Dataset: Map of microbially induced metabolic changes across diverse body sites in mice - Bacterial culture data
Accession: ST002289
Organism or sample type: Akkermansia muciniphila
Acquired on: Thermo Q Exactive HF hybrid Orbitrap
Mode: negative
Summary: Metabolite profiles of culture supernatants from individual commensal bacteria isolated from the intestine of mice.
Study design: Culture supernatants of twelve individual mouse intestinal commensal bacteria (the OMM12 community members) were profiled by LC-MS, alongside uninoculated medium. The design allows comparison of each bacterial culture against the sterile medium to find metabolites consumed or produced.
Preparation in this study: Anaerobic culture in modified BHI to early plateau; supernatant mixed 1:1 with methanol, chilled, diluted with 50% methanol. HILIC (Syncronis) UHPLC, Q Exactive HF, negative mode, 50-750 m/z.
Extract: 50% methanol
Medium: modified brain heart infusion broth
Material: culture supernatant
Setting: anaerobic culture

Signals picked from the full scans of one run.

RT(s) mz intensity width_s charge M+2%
243 93.009 1.2e4 6 - -
243 110.933 1.1e4 46 - -
243 287.745 1.1e4 11 - -
243 167.836 1.1e4 6 - -
243 136.862 1.1e4 4 - -
243 289.742 1.1e4 11 - -
243 157.967 8.2e3 11 - -
243 251.947 8.2e3 5 - -
243 310.095 8.2e3 6 - -
243 293.889 7.6e3 3 - -
243 323.968 6.8e3 4 - -
243 284.957 6.5e3 8 - -
243 213.888 6.3e3 10 - -
243 249.087 6.3e4 8 1 -
243 183.040 1.4e4 5 - -
243 219.076 1.2e4 7 - -
243 352.150 7.4e3 11 - -
243 465.302 7.4e3 3 - -
243 238.952 6.8e3 8 - -
244 249.807 5.8e4 16 - -
244 267.856 4.7e4 10 - -
244 157.872 4.0e4 20 - -
244 269.853 3.1e4 9 - -
244 244.081 9.7e3 7 - -
244 228.845 9.7e3 7 - -
244 224.807 8.8e3 14 - -
244 275.064 7.3e3 5 - -
244 230.842 6.6e3 11 - -
244 292.093 6.5e3 4 - -
244 337.204 6.4e3 7 - -
245 227.103 5.6e4 6 - -
245 107.025 2.7e4 9 - -
245 216.821 1.4e4 12 - -
245 201.087 1.2e4 14 - -
245 297.934 8.3e3 38 - -
245 310.751 7.3e3 17 - -
246 121.051 1.5e4 5 - -
246 98.906 6.3e3 46 - -
246 182.990 1.2e4 4 - -
246 146.982 9.7e3 47 - -
246 121.971 8.4e3 5 - -
246 93.009 8.1e3 5 - -
247 212.038 2.7e4 6 - -
247 208.851 1.0e4 5 - -
247 242.825 8.5e3 6 - -
247 236.894 6.4e3 30 - -
248 242.854 2.0e4 14 - -
248 198.022 1.1e4 6 - -
248 311.783 7.9e3 8 - -
248 439.218 6.8e3 9 - -
249 183.847 4.1e4 15 - -
249 245.817 3.0e4 14 - -
249 239.827 2.5e4 15 - -
249 226.829 2.5e4 26 - -
249 265.830 1.8e4 11 - -
249 309.173 1.4e4 7 - -
249 356.764 1.3e4 9 - -
249 333.758 1.1e4 10 - -
249 353.199 9.3e3 7 - -
249 168.066 7.9e3 8 - -
249 290.063 7.1e3 4 - -
249 309.069 6.7e3 7 - -
249 185.844 2.7e4 15 - -
249 293.178 2.5e4 7 1 -
249 295.066 1.7e4 9 - -
249 299.114 1.7e4 7 - -
249 311.097 1.5e4 16 - -
249 402.139 8.8e3 7 - -
249 345.119 6.8e3 6 - -
249 136.985 6.6e3 5 - -
250 197.092 1.3e4 5 - -
250 193.876 8.5e3 15 - -
250 118.931 6.7e3 32 - -
251 213.087 1.6e4 6 - -
251 93.009 7.5e3 6 - -
252 208.851 2.2e4 8 - -
252 121.913 1.8e4 13 - -
252 328.186 1.5e4 6 - -
252 297.069 7.5e3 6 - -
252 265.147 5.5e4 7 1 -
252 191.049 2.9e4 5 - -
252 253.043 2.8e4 7 - -
252 148.043 2.7e4 6 - -
252 314.113 1.5e4 7 - -
252 218.854 1.5e4 13 - -
252 412.171 1.3e4 7 - -
252 284.980 9.3e3 6 - -
252 158.908 9.2e3 14 - -
253 200.880 5.6e4 11 - -
253 365.118 4.4e4 7 1 -
253 141.066 1.5e4 8 - -
253 179.879 1.2e4 14 - -
253 242.916 9.0e3 10 - -
253 279.059 8.4e3 6 - -
253 227.065 7.7e3 17 - -
253 267.825 7.2e3 6 - -
253 192.869 6.3e3 16 - -
254 142.913 6.4e4 16 - -
254 268.821 3.3e4 10 - -
254 288.834 2.5e4 7 - -
254 388.186 2.1e4 7 1 -
254 265.828 1.6e4 10 - -
254 197.066 1.4e4 10 - -
254 391.134 1.3e4 7 - -
254 187.903 1.2e4 11 - -
254 164.973 8.0e3 10 - -
254 274.857 5.9e4 8 - -
254 203.905 5.6e4 10 - -
254 182.874 3.0e4 14 - -
254 197.886 2.7e4 10 - -
254 343.081 2.6e4 9 - -
254 202.898 2.2e4 14 - -
254 238.038 1.9e4 9 - -
254 151.060 1.9e4 10 - -
254 215.875 1.8e4 10 - -
254 97.968 1.6e4 11 - -
254 159.915 1.6e4 11 - -
254 248.858 1.6e4 6 - -
254 180.972 1.4e4 17 - -
254 125.963 1.2e4 9 - -
254 392.981 1.2e4 8 - -
254 231.856 1.2e4 7 - -
254 115.934 1.1e4 6 - -
254 288.832 1.1e4 5 - -
254 198.926 1.0e4 9 - -
254 183.885 1.0e4 10 - -
254 243.856 9.9e3 9 - -
254 242.860 9.5e3 7 - -
254 291.826 9.5e3 7 - -
254 138.940 9.2e3 6 - -
254 242.826 9.2e3 10 - -
254 244.908 9.2e3 12 - -
254 399.169 8.8e3 4 - -
254 291.097 8.8e3 5 - -
254 194.988 7.8e3 6 - -
254 201.051 7.7e3 9 - -
254 141.905 6.6e3 17 - -
255 262.833 5.6e4 9 - -
255 82.954 3.8e4 9 - -
255 249.807 3.1e4 3 - -
255 251.851 2.9e4 14 - -
255 85.029 2.6e4 14 - -
255 301.833 1.8e4 15 - -
255 208.061 1.8e4 8 - -
255 324.839 1.7e4 8 - -
255 273.977 1.6e4 17 - -
255 255.071 1.6e4 13 - -
255 293.048 1.3e4 8 - -
255 216.882 1.3e4 9 - -
255 188.092 1.3e4 8 - -
255 89.008 1.2e4 22 - -
255 95.013 1.2e4 12 - -
255 214.934 1.2e4 18 - -
255 84.951 1.2e4 5 - -
255 259.901 1.1e4 10 - -
255 376.163 1.1e4 8 - -
255 253.848 9.9e3 13 - -
255 425.202 9.9e3 8 - -
255 349.932 9.4e3 6 - -
255 315.864 8.8e3 6 - -
255 287.087 8.6e3 6 - -
255 276.853 8.5e3 7 - -
255 301.103 8.4e3 6 - -
255 201.926 6.8e3 10 - -
255 143.913 6.4e3 11 - -
256 88.040 2.9e4 6 - -
256 319.983 1.5e4 16 - -
256 131.046 1.4e4 7 - -
256 213.123 1.4e4 9 - -
256 136.862 1.3e4 7 - -
256 326.926 1.1e4 13 - -
256 173.895 1.0e4 15 - -
256 267.893 9.8e3 13 - -
256 228.883 9.3e3 12 - -
256 115.040 9.0e3 26 - -
256 225.852 8.8e3 15 - -
256 358.914 8.3e3 4 - -
256 123.911 8.0e3 13 - -
256 271.901 7.9e3 11 - -
256 406.053 7.4e3 56 - -
256 303.919 2.6e4 17 - -
256 137.891 2.3e4 11 - -
256 341.893 1.9e4 19 - -
256 305.917 1.9e4 16 - -
256 292.859 1.7e4 16 - -
256 258.923 8.8e3 20 - -
256 362.902 8.0e3 12 - -
256 351.092 7.1e3 11 - -
257 290.862 6.0e4 17 - -
257 339.896 2.0e4 18 - -
257 169.833 1.6e4 13 - -
257 277.972 9.7e3 17 - -
257 141.967 8.3e3 23 - -
257 267.943 6.4e3 9 - -
257 138.889 6.3e3 13 - -
258 278.980 5.5e4 14 - -
258 249.807 4.0e4 4 - -
258 168.989 3.1e4 4 - -
258 390.869 1.8e4 49 - -
258 125.024 1.4e4 16 - -
